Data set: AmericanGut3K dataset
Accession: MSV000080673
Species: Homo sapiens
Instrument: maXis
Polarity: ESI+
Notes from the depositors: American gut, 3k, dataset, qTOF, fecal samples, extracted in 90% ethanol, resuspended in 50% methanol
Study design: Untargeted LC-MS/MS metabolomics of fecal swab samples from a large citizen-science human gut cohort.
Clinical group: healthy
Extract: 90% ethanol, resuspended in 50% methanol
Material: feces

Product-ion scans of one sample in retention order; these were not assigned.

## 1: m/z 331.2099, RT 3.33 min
[[171.0991,2.3], [207.0775,2.3], [241.1038,3.2], [244.0999,2.2], [277.1213,2.6], [315.1972,2.6], [320.1289,2.4], [329.1647,4.9], [329.1941,22.8], [331.2092,100.0]]

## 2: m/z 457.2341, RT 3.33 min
[[89.0608,36.5], [116.0690,4.8], [117.0910,6.4], [122.0642,6.8], [133.0858,15.0], [134.0921,5.1], [177.1141,22.6], [254.1447,8.7], [276.1601,5.6], [457.2339,100.0]]

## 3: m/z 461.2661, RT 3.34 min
[[89.0597,94.9], [133.0853,100.0], [144.0766,38.8], [166.0906,63.8], [177.1115,65.3], [188.1033,38.6], [199.1236,17.2], [210.1152,26.8], [221.1407,21.4], [254.1428,21.4]]

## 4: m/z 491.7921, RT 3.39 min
[[89.0599,93.0], [133.0856,96.1], [144.0789,22.6], [166.0898,44.8], [177.1142,41.6], [188.1046,47.8], [210.1154,49.6], [483.2827,100.0], [483.7838,38.9], [484.2848,21.3]]

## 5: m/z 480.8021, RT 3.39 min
[[89.0598,68.8], [133.0857,100.0], [134.0910,11.4], [144.0776,15.1], [166.0884,29.3], [177.1110,37.5], [199.1278,18.1], [210.1167,15.4], [221.1406,30.8], [479.2499,27.7]]

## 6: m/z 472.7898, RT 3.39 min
[[80.0539,15.8], [89.0599,100.0], [102.0683,11.4], [124.0817,24.2], [133.0855,94.2], [155.1002,36.7], [177.1126,48.4], [199.1238,18.6], [221.1374,27.9], [265.1698,10.7]]

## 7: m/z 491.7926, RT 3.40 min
[[89.0590,90.9], [133.0872,100.0], [144.0778,27.4], [166.0934,40.4], [177.1116,59.1], [210.1162,20.2], [232.1292,25.0], [254.1399,21.4], [483.2766,48.1], [483.7791,37.3]]

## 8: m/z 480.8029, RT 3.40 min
[[80.0538,20.2], [89.0593,100.0], [133.0856,79.7], [144.0775,45.7], [166.0889,26.8], [177.1112,46.5], [188.1041,50.9], [199.1254,28.0], [210.1213,19.6], [479.2411,31.0]]

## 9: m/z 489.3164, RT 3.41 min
[[89.0595,100.0], [103.0426,29.3], [133.0849,66.2], [144.0786,20.8], [146.0942,18.1], [177.1079,18.7], [221.1366,30.2], [232.1268,21.9], [487.2538,22.6], [487.7631,19.0]]

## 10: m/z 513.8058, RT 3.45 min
[[89.0606,74.6], [133.0863,100.0], [166.0928,43.3], [177.1100,30.4], [188.1035,54.2], [210.1136,17.6], [232.1327,16.3], [254.1432,28.7], [505.2917,52.4], [505.7928,20.4]]

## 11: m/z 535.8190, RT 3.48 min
[[89.0598,59.9], [133.0853,100.0], [166.0898,43.7], [177.1110,41.4], [188.1029,34.1], [232.1314,33.1], [254.1380,31.1], [527.3086,97.0], [527.8105,46.7], [535.8173,41.4]]

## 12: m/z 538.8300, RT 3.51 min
[[80.0550,18.2], [89.0597,86.2], [102.0684,15.7], [133.0852,100.0], [155.1004,23.5], [177.1116,62.4], [199.1277,30.2], [221.1379,34.8], [243.1525,11.6], [265.1639,12.5]]

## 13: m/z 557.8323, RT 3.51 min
[[89.0609,71.3], [133.0845,84.5], [166.0923,26.7], [177.1109,52.9], [210.1165,26.0], [232.1301,36.5], [254.1456,38.1], [549.3194,100.0], [549.8234,45.7], [557.8283,74.2]]

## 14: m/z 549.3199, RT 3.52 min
[[89.0600,91.0], [133.0852,100.0], [144.0780,17.5], [166.0880,37.8], [177.1116,61.0], [188.1039,28.2], [210.1176,28.6], [221.1390,16.3], [232.1297,25.6], [549.3161,20.6]]

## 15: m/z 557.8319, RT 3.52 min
[[89.0592,81.2], [133.0876,61.8], [144.0786,37.2], [177.1098,35.3], [188.1022,44.7], [210.1210,46.3], [232.1270,27.5], [276.1635,39.5], [549.3196,73.5], [557.8386,100.0]]

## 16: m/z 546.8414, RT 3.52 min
[[89.0588,100.0], [103.0370,26.0], [133.0854,93.9], [144.0775,60.4], [166.0891,40.3], [177.1130,63.8], [199.1257,24.3], [221.1398,52.0], [243.1542,30.1], [545.2916,36.2]]

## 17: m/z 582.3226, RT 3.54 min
[[89.0594,12.9], [133.0853,7.6], [177.1112,5.4], [232.1304,5.4], [571.3360,8.7], [571.8430,6.4], [579.3175,10.1], [579.8480,11.3], [580.3506,10.7], [582.3226,100.0]]

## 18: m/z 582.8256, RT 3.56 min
[[89.0590,22.3], [133.0848,40.1], [144.0774,12.8], [177.1123,10.0], [178.1173,12.1], [221.1375,9.7], [232.1293,8.8], [579.8446,11.9], [580.3243,11.1], [582.8256,100.0]]

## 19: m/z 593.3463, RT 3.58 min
[[89.0592,70.1], [133.0870,100.0], [144.0765,28.9], [177.1114,51.4], [188.1041,28.6], [210.1176,24.7], [221.1366,33.1], [232.1294,33.1], [254.1406,21.5], [265.1624,18.8]]

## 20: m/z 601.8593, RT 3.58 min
[[89.0608,47.3], [133.0868,31.5], [177.1123,34.4], [188.1021,13.8], [221.1400,24.1], [590.8718,14.8], [593.3497,43.7], [593.8544,20.0], [594.3619,25.0], [601.8628,100.0]]

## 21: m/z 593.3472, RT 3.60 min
[[89.0609,88.6], [133.0868,100.0], [144.0762,33.9], [166.0882,24.9], [177.1117,59.1], [210.1145,30.9], [221.1364,21.1], [232.1184,23.0], [591.3074,14.9], [593.3473,16.5]]

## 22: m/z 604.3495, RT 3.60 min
[[89.0601,100.0], [102.0697,22.3], [133.0858,87.9], [177.1128,71.6], [199.1259,23.9], [221.1399,52.3], [243.1528,20.6], [601.8595,20.9], [602.3564,22.4], [604.3405,94.7]]

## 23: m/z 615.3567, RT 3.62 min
[[89.0605,100.0], [133.0856,65.1], [177.1128,53.2], [188.1067,17.9], [210.1157,27.1], [221.1387,31.2], [276.1573,27.3], [611.8287,33.3], [612.3259,22.4], [615.3560,22.4]]

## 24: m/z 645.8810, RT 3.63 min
[[133.0857,19.8], [144.0731,11.8], [177.1122,23.5], [243.1518,11.8], [634.8917,24.8], [635.4011,13.0], [637.3759,24.4], [637.8722,23.9], [644.3281,17.0], [645.8847,100.0]]

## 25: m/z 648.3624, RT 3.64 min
[[89.0595,18.6], [133.0871,23.5], [177.1142,9.0], [320.1952,4.8], [637.8672,5.3], [638.3743,6.9], [645.2846,5.0], [645.8860,36.0], [646.3871,28.0], [648.3645,100.0]]

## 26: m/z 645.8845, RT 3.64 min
[[89.0609,45.5], [131.0711,32.1], [133.0890,33.2], [177.1106,25.0], [221.1385,22.7], [241.1314,18.5], [634.9020,17.9], [637.3816,21.0], [637.8834,26.4], [645.8859,100.0]]

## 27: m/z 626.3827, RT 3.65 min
[[89.0602,10.3], [133.0854,11.0], [177.1158,14.5], [221.1355,9.4], [228.9155,5.5], [243.1532,17.6], [246.9220,5.6], [287.1790,6.3], [623.0303,100.0], [624.0342,28.2]]

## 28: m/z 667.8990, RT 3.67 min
[[89.0600,100.0], [133.0843,35.5], [144.0774,26.0], [177.1127,27.1], [193.0483,21.8], [305.1482,26.7], [656.9036,47.3], [659.8994,26.3], [665.4155,34.7], [667.8971,83.2]]

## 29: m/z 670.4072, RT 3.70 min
[[89.0583,60.2], [133.0845,100.0], [134.0874,16.9], [144.0759,24.8], [155.1007,21.3], [177.1108,40.1], [178.1116,16.2], [221.1382,43.0], [263.1032,15.9], [265.1652,20.4]]

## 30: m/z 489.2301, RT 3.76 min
[[89.0592,100.0], [102.0698,20.6], [133.0876,46.5], [146.0951,19.4], [155.0997,21.3], [177.1108,35.2], [199.1264,12.2], [221.1372,22.4], [474.3570,11.7], [489.2296,76.0]]

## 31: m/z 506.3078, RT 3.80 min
[[89.0601,100.0], [102.0668,47.2], [124.0796,12.5], [133.0838,74.0], [155.0997,22.4], [177.1152,40.3], [223.1576,16.4], [378.1106,11.9], [503.2758,20.6], [504.2916,16.4]]

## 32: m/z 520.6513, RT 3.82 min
[[80.0543,40.3], [89.0610,54.6], [102.0692,79.6], [124.0801,51.0], [133.0850,100.0], [155.0962,72.9], [166.0901,29.1], [174.0728,29.6], [177.1107,83.1], [232.1365,31.6]]

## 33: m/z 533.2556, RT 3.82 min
[[80.0542,18.6], [89.0602,43.4], [133.0871,32.4], [177.1149,18.0], [260.1674,14.2], [391.2020,11.2], [530.2465,10.0], [530.3461,8.8], [531.1821,18.4], [533.2593,100.0]]

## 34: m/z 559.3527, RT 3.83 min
[[89.0604,8.9], [133.0856,14.0], [215.1273,100.0], [216.1280,10.4], [347.2012,7.4], [523.3126,23.3], [541.3214,13.8], [557.3083,8.3], [557.6393,14.9], [559.3528,14.8]]

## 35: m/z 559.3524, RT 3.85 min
[[89.0587,21.1], [133.0852,32.4], [177.1115,13.5], [215.1282,100.0], [216.1301,22.2], [221.1492,8.3], [523.3150,17.5], [541.3239,25.6], [557.3130,19.1], [559.3561,12.9]]

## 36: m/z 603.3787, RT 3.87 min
[[89.0584,7.6], [133.0860,8.0], [215.1276,100.0], [216.1303,10.3], [259.1550,10.5], [303.1786,13.7], [567.3376,11.0], [568.3367,6.3], [585.3478,23.7], [603.3809,26.6]]

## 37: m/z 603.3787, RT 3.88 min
[[89.0602,10.9], [133.0869,13.1], [215.1284,100.0], [216.1331,13.6], [259.1516,11.2], [303.1774,15.5], [347.2042,9.7], [567.3386,14.9], [585.3448,18.8], [603.3746,17.8]]

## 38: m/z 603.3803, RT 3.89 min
[[89.0583,15.2], [215.1280,100.0], [216.1336,18.3], [241.1400,7.3], [259.1530,11.8], [303.1797,16.1], [347.2018,11.7], [567.3424,21.2], [585.3464,24.7], [603.3765,28.5]]

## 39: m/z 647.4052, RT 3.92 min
[[89.0587,6.4], [133.0834,6.3], [215.1288,100.0], [216.1353,7.0], [259.1555,16.9], [303.1822,16.1], [611.3590,12.0], [612.3641,5.8], [629.3754,21.1], [647.4048,24.6]]

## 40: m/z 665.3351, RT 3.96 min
[[134.0601,10.0], [206.1567,9.8], [239.2063,8.5], [267.0654,8.0], [340.1734,8.2], [367.2148,8.5], [523.8032,8.2], [542.6714,8.0], [553.8210,10.8], [665.3348,100.0]]

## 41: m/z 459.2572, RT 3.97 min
[[99.0802,9.3], [137.1006,7.1], [149.0993,10.1], [167.0787,8.9], [177.1171,7.9], [193.1236,9.1], [204.0667,7.3], [209.0698,7.3], [317.1823,10.7], [459.2546,100.0]]

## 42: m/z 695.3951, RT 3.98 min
[[199.1302,62.7], [395.1224,50.8], [403.1401,61.2], [507.2993,61.2], [509.6165,56.7], [513.2800,52.3], [680.7165,50.8], [692.4158,62.7], [693.3044,100.0], [693.3965,68.7]]

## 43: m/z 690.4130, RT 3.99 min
[[133.0864,49.7], [215.1281,100.0], [259.1515,25.5], [303.1835,34.1], [430.2491,15.2], [468.7680,16.2], [665.6323,15.9], [673.4028,20.7], [688.3907,15.9], [690.4215,83.1]]

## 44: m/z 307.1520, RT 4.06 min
[[145.0992,16.7], [160.0055,7.5], [237.1647,8.2], [275.9993,7.0], [289.1801,6.5], [291.1973,7.0], [296.1817,7.5], [301.1558,7.7], [305.1572,11.7], [307.1534,100.0]]

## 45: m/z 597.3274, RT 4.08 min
[[139.0786,14.1], [177.1115,15.7], [199.1245,26.0], [237.1837,100.0], [265.1794,46.8], [283.1897,56.0], [284.1982,15.2], [301.2026,16.4], [319.2127,64.3], [321.2144,13.6]]

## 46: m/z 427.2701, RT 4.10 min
[[143.0317,17.4], [229.1578,12.7], [269.1787,13.7], [371.1839,15.1], [371.2275,17.7], [393.2191,14.7], [407.2681,13.0], [425.1747,40.1], [425.2597,16.1], [427.2660,100.0]]

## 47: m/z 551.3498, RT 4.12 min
[[87.0488,8.8], [123.0823,9.0], [131.0879,8.5], [199.1320,100.0], [200.1342,17.8], [299.1748,14.7], [300.1896,13.5], [426.2639,7.9], [549.2167,11.2], [549.3405,38.8]]

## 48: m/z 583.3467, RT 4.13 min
[[89.0576,10.7], [123.1166,13.6], [169.1220,10.4], [199.1310,34.2], [251.2003,64.3], [269.2106,100.0], [270.2175,11.4], [287.2203,18.6], [305.2313,68.0], [306.2346,16.7]]

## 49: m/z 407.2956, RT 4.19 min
[[131.0849,72.0], [195.1402,80.9], [214.1247,100.0], [297.2439,89.7], [309.0472,70.6], [348.2585,66.2], [353.2411,61.8], [391.2745,63.3], [392.2545,69.1], [405.2662,89.7]]

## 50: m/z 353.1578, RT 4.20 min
[[151.1147,17.9], [238.1114,12.2], [293.1360,19.3], [299.1588,15.2], [309.7477,11.9], [311.1684,11.0], [313.1154,11.0], [337.2174,11.3], [351.2264,15.8], [353.1595,100.0]]

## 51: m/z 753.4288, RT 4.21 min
[[131.0919,11.4], [259.1031,8.3], [572.2310,10.6], [577.1157,8.3], [614.3221,8.1], [638.0504,8.6], [651.0980,18.7], [679.5689,8.1], [689.2691,10.9], [753.4263,100.0]]

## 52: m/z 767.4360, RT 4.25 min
[[133.0861,9.5], [199.1291,10.0], [219.1361,9.7], [305.9657,7.8], [416.2671,8.4], [596.5168,9.3], [676.5960,10.6], [688.3906,7.8], [753.4227,9.5], [767.4380,100.0]]

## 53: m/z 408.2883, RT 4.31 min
[[109.1056,10.0], [140.0705,6.1], [211.1142,7.0], [315.1827,5.4], [317.2122,6.0], [335.2357,7.5], [371.2588,7.0], [384.6833,5.4], [389.2785,7.5], [408.2916,100.0]]

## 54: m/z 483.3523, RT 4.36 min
[[104.1035,14.9], [117.0904,100.0], [119.0917,11.0], [124.9985,11.0], [175.1312,28.7], [184.0708,42.3], [233.1624,12.7], [241.1232,11.3], [481.2735,23.7], [483.3451,24.2]]

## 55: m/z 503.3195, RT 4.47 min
[[125.0969,12.5], [158.0928,11.5], [175.1265,11.5], [182.0087,14.5], [185.1315,17.6], [197.1279,14.9], [201.1255,13.9], [219.1745,16.6], [351.2118,12.2], [503.3203,100.0]]

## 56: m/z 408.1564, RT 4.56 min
[[169.1208,16.9], [205.0743,20.9], [206.0874,15.9], [235.0899,22.9], [259.0756,11.3], [263.0790,100.0], [281.0949,33.3], [309.0951,14.6], [406.1610,12.8], [408.1586,80.6]]

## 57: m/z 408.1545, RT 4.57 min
[[116.0697,15.6], [206.0856,15.8], [207.0869,17.5], [263.0836,47.2], [264.0825,12.2], [281.0914,19.9], [291.0795,10.8], [309.0945,19.4], [391.2417,11.3], [408.1595,100.0]]

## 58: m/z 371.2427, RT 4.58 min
[[177.1298,13.7], [184.9897,9.2], [229.0775,10.6], [237.1463,13.1], [319.1219,9.5], [339.0032,10.1], [353.2234,8.9], [358.1426,10.6], [369.2169,9.5], [371.2405,100.0]]

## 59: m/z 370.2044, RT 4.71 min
[[109.1004,12.4], [113.0447,10.4], [132.0093,13.6], [140.0699,10.1], [174.0234,13.3], [197.1376,12.1], [310.1843,13.9], [319.9967,9.5], [322.2702,11.6], [370.2079,100.0]]

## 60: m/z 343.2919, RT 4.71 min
[[96.0275,9.0], [105.0716,8.1], [161.0712,10.2], [240.2345,100.0], [241.2497,7.5], [281.1814,8.7], [299.1886,14.4], [319.2092,11.4], [323.2484,9.0], [325.2523,7.5]]

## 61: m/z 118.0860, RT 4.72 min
[[89.4859,3.2], [118.0862,100.0]]

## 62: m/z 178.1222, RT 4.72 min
[[100.9926,7.7], [119.0523,33.3], [157.0421,8.5], [178.1242,100.0]]

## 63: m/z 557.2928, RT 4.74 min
[[124.0087,6.5], [136.0830,6.1], [158.0602,7.3], [166.0946,10.6], [175.1076,9.9], [201.1550,7.1], [233.2010,7.3], [513.1881,6.3], [555.2560,6.3], [557.2949,100.0]]

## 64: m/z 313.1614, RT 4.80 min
[[135.0790,7.9], [177.1632,12.2], [179.0811,9.2], [211.1571,7.9], [237.0807,8.2], [279.2332,16.1], [289.0248,9.2], [304.1197,8.9], [309.0918,12.2], [313.1647,100.0]]

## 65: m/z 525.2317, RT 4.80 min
[[102.0695,18.2], [145.1018,26.8], [168.1513,13.9], [203.1436,25.8], [241.1834,17.2], [405.1893,20.5], [451.9280,14.2], [465.2230,28.8], [507.3249,14.9], [525.2368,100.0]]

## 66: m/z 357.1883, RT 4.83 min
[[107.0866,5.8], [113.0610,4.8], [171.0805,4.9], [236.9056,4.8], [240.0789,9.9], [313.1706,7.5], [315.1261,6.3], [355.2069,6.1], [355.2459,11.1], [357.1888,100.0]]

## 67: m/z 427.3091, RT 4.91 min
[[133.0873,4.4], [171.1384,100.0], [172.1417,13.9], [409.2789,15.0], [410.2860,3.8], [425.2163,2.4]]

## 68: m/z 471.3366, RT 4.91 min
[[89.0597,2.2], [133.0862,3.9], [171.1379,100.0], [172.1413,11.8], [453.3047,19.2], [454.3123,5.3], [471.3372,3.2]]

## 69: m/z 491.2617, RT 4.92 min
[[205.1337,4.0], [225.1873,4.1], [258.2015,4.1], [350.1549,4.9], [475.3209,4.4], [488.2747,7.8], [488.3217,4.4], [489.2693,74.4], [489.3362,4.4], [491.2623,100.0]]

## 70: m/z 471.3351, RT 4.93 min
[[89.0606,3.0], [133.0857,2.4], [171.1380,100.0], [172.1407,9.5], [453.3076,16.8], [454.3130,3.2], [471.3365,4.2]]

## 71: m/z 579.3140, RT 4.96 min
[[95.0836,2.0], [111.0728,2.4], [171.1376,7.9], [174.0745,1.8], [177.1232,2.5], [223.1785,2.2], [234.1041,2.6], [485.2893,2.2], [577.3199,47.6], [579.3141,100.0]]

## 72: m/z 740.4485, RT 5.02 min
[[171.1386,2.0], [595.3375,3.4], [740.4482,100.0]]

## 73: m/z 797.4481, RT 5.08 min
[[199.1313,11.3], [277.1081,14.3], [373.2706,10.1], [407.1995,9.9], [411.2009,8.5], [413.2618,10.3], [536.2714,8.7], [634.5577,8.3], [739.4357,9.0], [797.4553,100.0]]

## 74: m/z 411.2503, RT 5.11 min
[[109.1061,1.4], [260.1209,1.2], [260.9572,1.2], [291.1602,1.1], [351.2010,1.1], [384.0182,1.3], [387.1486,1.3], [396.1532,1.1], [409.2211,3.3], [411.2504,100.0]]

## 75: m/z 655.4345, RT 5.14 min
[[147.1190,13.5], [271.1250,10.8], [325.2545,20.0], [343.1277,16.5], [353.2493,18.5], [357.1408,11.5], [371.2568,100.0], [372.2561,15.3], [389.2705,41.3], [655.4393,11.6]]

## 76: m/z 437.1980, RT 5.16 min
[[120.0904,6.0], [135.1143,7.0], [223.9745,5.7], [366.1666,5.4], [369.1427,7.8], [407.1503,6.2], [412.1321,7.0], [430.1314,12.5], [430.1687,7.1], [437.1961,100.0]]

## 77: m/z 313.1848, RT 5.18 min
[[81.0695,7.7], [91.0550,12.2], [93.0722,8.2], [187.1497,8.9], [193.1329,7.9], [213.0611,11.7], [263.1089,8.2], [275.1461,7.7], [297.1455,8.9], [313.1815,100.0]]

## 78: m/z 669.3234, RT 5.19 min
[[89.0600,12.3], [129.0720,10.5], [335.1709,10.9], [343.1280,11.8], [357.1472,100.0], [358.1486,35.9], [359.1509,12.0], [489.3414,9.4], [513.2886,9.4], [667.3420,19.0]]

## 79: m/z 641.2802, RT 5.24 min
[[199.1485,10.3], [200.1514,11.2], [207.1485,6.9], [401.1945,9.2], [521.2374,11.6], [579.2714,7.8], [581.2579,18.8], [590.3475,6.9], [639.2961,23.3], [641.2784,100.0]]

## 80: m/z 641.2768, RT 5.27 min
[[143.0743,20.7], [171.1178,14.6], [199.1491,36.6], [459.2322,21.9], [519.2581,19.8], [521.2355,15.6], [581.2505,42.7], [581.2891,18.9], [639.2963,98.8], [641.2794,100.0]]

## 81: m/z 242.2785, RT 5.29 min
[[85.0980,42.0], [105.0466,56.0], [135.0793,56.0], [169.0718,100.0], [177.1641,58.0], [184.2046,48.0], [202.2164,50.0], [205.1069,58.0], [209.1295,74.0], [226.0893,52.0]]

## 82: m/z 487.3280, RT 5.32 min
[[162.1133,12.6], [163.1126,13.2], [180.0884,12.9], [252.1945,12.3], [387.1507,17.7], [403.1183,29.7], [426.1408,35.6], [442.1888,14.2], [485.3190,16.4], [487.3307,100.0]]

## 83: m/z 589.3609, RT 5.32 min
[[126.1400,77.3], [266.1717,68.2], [363.7478,81.8], [371.1992,79.5], [464.3081,72.7], [517.3266,100.0], [545.3666,72.7], [563.7786,72.7], [585.9832,79.5], [587.3597,100.0]]

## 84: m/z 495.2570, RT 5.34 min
[[133.1023,19.6], [175.1487,28.9], [176.1456,15.7], [233.1880,15.7], [315.1917,14.1], [377.2164,21.8], [437.2136,18.9], [437.2626,18.9], [479.3291,13.8], [495.2496,100.0]]

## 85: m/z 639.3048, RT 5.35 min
[[165.1308,10.4], [183.0634,16.7], [313.1821,11.9], [459.2219,10.1], [459.2548,10.9], [519.2557,16.4], [561.6459,10.6], [579.2741,16.7], [581.2883,10.6], [639.2997,100.0]]

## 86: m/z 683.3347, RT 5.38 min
[[335.1651,11.2], [351.2003,10.2], [357.1477,100.0], [358.1455,14.7], [371.1672,52.1], [561.2290,11.4], [680.3813,11.7], [680.4501,11.7], [681.3401,11.4], [683.3250,13.2]]

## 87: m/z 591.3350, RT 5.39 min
[[161.1328,9.2], [199.1377,12.5], [205.1225,9.4], [276.2068,9.4], [349.2327,9.7], [395.4189,10.8], [573.3439,10.3], [589.2878,9.4], [589.3474,28.1], [591.3355,100.0]]

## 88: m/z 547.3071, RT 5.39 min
[[83.0465,7.6], [123.0828,7.8], [164.1167,7.6], [237.1494,9.0], [247.1656,9.3], [267.1938,8.3], [289.1803,8.3], [471.2640,11.7], [487.2494,9.0], [547.3049,100.0]]

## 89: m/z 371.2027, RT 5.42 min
[[155.0854,6.7], [167.1063,5.9], [213.1312,5.3], [237.1759,7.8], [253.1563,5.5], [301.1789,5.5], [310.2663,4.6], [324.2388,5.1], [338.1253,6.3], [371.2027,100.0]]

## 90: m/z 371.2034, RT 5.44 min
[[123.0816,10.3], [185.1341,8.3], [243.1384,9.4], [281.8251,10.6], [330.1805,13.0], [347.2227,10.3], [355.2588,8.8], [356.3414,8.3], [369.3042,15.6], [371.2043,100.0]]

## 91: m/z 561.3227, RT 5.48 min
[[145.1011,19.7], [177.1712,10.8], [201.1603,9.6], [259.2010,10.1], [269.0993,10.1], [313.2034,13.4], [379.2389,9.3], [381.2291,15.9], [501.2681,13.9], [561.3276,100.0]]

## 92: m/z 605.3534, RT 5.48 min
[[133.0867,17.5], [146.1205,9.2], [201.0585,11.0], [202.1641,10.4], [485.2242,11.0], [518.3172,12.6], [599.3657,15.0], [603.3263,17.8], [603.6616,9.8], [605.3513,100.0]]

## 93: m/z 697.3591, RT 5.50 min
[[96.0535,11.8], [133.0849,10.2], [246.2272,8.7], [349.1782,8.7], [357.1598,18.4], [371.1149,11.3], [371.1623,100.0], [372.1650,39.9], [373.1722,11.3], [531.3760,10.0]]

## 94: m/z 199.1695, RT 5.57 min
[[88.0751,2.0], [95.0854,2.3], [101.0031,1.7], [102.0878,2.9], [156.1741,2.1], [163.0658,2.0], [181.0877,1.7], [181.1571,4.8], [199.1703,100.0]]

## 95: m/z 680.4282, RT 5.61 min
[[507.2749,3.4], [680.4279,100.0]]

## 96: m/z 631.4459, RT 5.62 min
[[89.0595,3.8], [133.0861,6.5], [177.1120,2.9], [199.1696,100.0], [200.1729,12.5], [463.2513,3.2], [613.4172,14.8], [614.4222,4.6], [631.4460,17.5]]

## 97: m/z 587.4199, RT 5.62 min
[[89.0599,4.7], [133.0856,4.6], [177.1115,3.7], [199.1697,100.0], [200.1730,14.6], [569.3894,13.5], [570.3967,4.3], [587.4195,11.7]]

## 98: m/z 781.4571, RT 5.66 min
[[124.0817,14.2], [135.1129,8.4], [277.0178,10.5], [277.2253,10.0], [397.1797,8.4], [628.3223,9.2], [759.3741,8.4], [777.5151,12.5], [779.5173,10.9], [781.4528,100.0]]

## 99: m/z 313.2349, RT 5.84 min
[[212.1123,0.8], [236.1653,1.1], [257.2156,0.8], [259.2369,0.7], [264.2679,1.3], [294.2064,0.8], [294.2805,10.1], [295.2869,0.9], [311.2047,0.8], [313.2354,100.0]]

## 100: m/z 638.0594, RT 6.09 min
[[85.1018,34.9], [89.0595,43.8], [121.0650,41.5], [133.0866,39.2], [166.0889,30.6], [177.1127,35.7], [632.3837,31.9], [635.3577,29.9], [635.4004,44.0], [638.0600,100.0]]

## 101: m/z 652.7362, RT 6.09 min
[[85.0986,25.0], [89.0598,62.1], [121.0640,31.5], [133.0854,85.6], [166.0904,24.0], [177.1087,57.8], [247.2048,28.3], [650.7500,31.7], [651.0737,33.5], [652.7402,100.0]]

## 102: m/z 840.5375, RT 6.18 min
[[227.1996,3.2], [228.2038,1.5], [639.3578,2.5], [836.5852,2.1], [837.4971,4.2], [838.0048,3.6], [838.5110,2.2], [840.5380,100.0]]

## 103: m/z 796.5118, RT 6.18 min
[[133.0856,1.3], [227.2005,2.5], [595.3291,2.6], [792.5592,1.4], [793.4777,6.5], [793.9784,5.2], [794.4814,3.3], [796.5116,100.0]]

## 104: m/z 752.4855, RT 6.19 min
[[89.0597,1.4], [133.0859,1.6], [227.1992,1.5], [228.2047,1.3], [551.3041,2.7], [749.4523,5.2], [749.9525,4.8], [750.4530,1.5], [752.4856,100.0]]

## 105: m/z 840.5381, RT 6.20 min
[[227.2003,3.2], [228.2049,1.5], [639.3548,2.0], [836.5850,1.7], [837.5032,2.0], [837.5897,1.6], [838.0059,2.1], [840.5387,100.0]]

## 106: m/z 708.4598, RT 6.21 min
[[507.2802,3.0], [705.4225,1.8], [708.4596,100.0]]

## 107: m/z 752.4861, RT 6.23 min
[[177.1125,1.7], [227.2014,1.9], [228.2034,1.5], [359.2936,1.7], [551.3033,2.5], [752.4859,100.0]]

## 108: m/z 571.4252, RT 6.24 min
[[89.0598,4.0], [133.0860,4.9], [177.1117,2.8], [227.2008,100.0], [228.2039,15.4], [553.3949,20.3], [554.3973,5.2], [571.4250,12.7]]

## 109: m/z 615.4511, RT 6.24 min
[[89.0593,4.5], [133.0861,6.4], [177.1117,3.2], [227.2007,100.0], [228.2040,16.5], [597.4209,13.5], [598.4231,5.0], [615.4507,15.9]]

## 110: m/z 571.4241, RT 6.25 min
[[89.0592,2.6], [133.0856,3.8], [177.1122,2.4], [227.2007,100.0], [228.2041,14.8], [553.3943,14.7], [554.3987,4.6], [571.4244,8.3]]

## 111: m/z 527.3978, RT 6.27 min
[[89.0600,2.8], [133.0859,3.6], [227.2007,100.0], [228.2038,15.4], [509.3689,15.8], [510.3743,3.9], [527.3976,5.3]]

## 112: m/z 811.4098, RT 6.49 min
[[133.0843,8.0], [309.2560,7.5], [511.2993,7.8], [571.3184,12.4], [691.3713,8.9], [751.3879,14.8], [807.5421,11.6], [809.4290,28.6], [809.5132,19.2], [811.4153,100.0]]

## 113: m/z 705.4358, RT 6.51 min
[[87.0439,6.2], [133.0847,9.2], [161.1364,4.0], [177.1140,6.1], [343.2328,5.7], [463.3026,4.0], [583.3571,4.7], [702.5012,10.0], [703.4291,11.9], [705.4398,100.0]]

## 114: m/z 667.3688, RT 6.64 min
[[227.2009,53.0], [307.2613,14.6], [487.3170,16.4], [547.3210,22.2], [548.3243,16.6], [607.3417,42.8], [608.3489,18.5], [663.4727,17.2], [665.3980,24.0], [667.3685,100.0]]

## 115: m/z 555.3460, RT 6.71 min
[[89.0599,9.3], [133.0850,7.2], [227.2011,76.6], [228.2050,18.6], [254.1416,7.4], [255.2324,36.6], [256.2317,7.5], [552.8585,9.2], [553.3380,9.1], [555.3469,100.0]]

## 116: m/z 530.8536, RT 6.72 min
[[89.0601,4.8], [133.0858,8.9], [177.1107,6.7], [221.1406,7.2], [255.2313,100.0], [256.2344,15.7], [522.3298,6.4], [522.8429,8.8], [529.3024,14.6], [529.3319,12.5]]

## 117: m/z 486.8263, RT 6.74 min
[[89.0604,14.7], [133.0836,9.1], [144.0766,4.2], [177.1104,3.9], [211.2058,9.2], [232.1272,3.9], [255.2319,100.0], [256.2359,29.1], [478.3204,8.3], [485.3100,4.5]]

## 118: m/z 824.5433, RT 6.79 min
[[255.2303,1.7], [256.2345,1.6], [595.3322,2.1], [820.5924,1.9], [824.5438,100.0]]
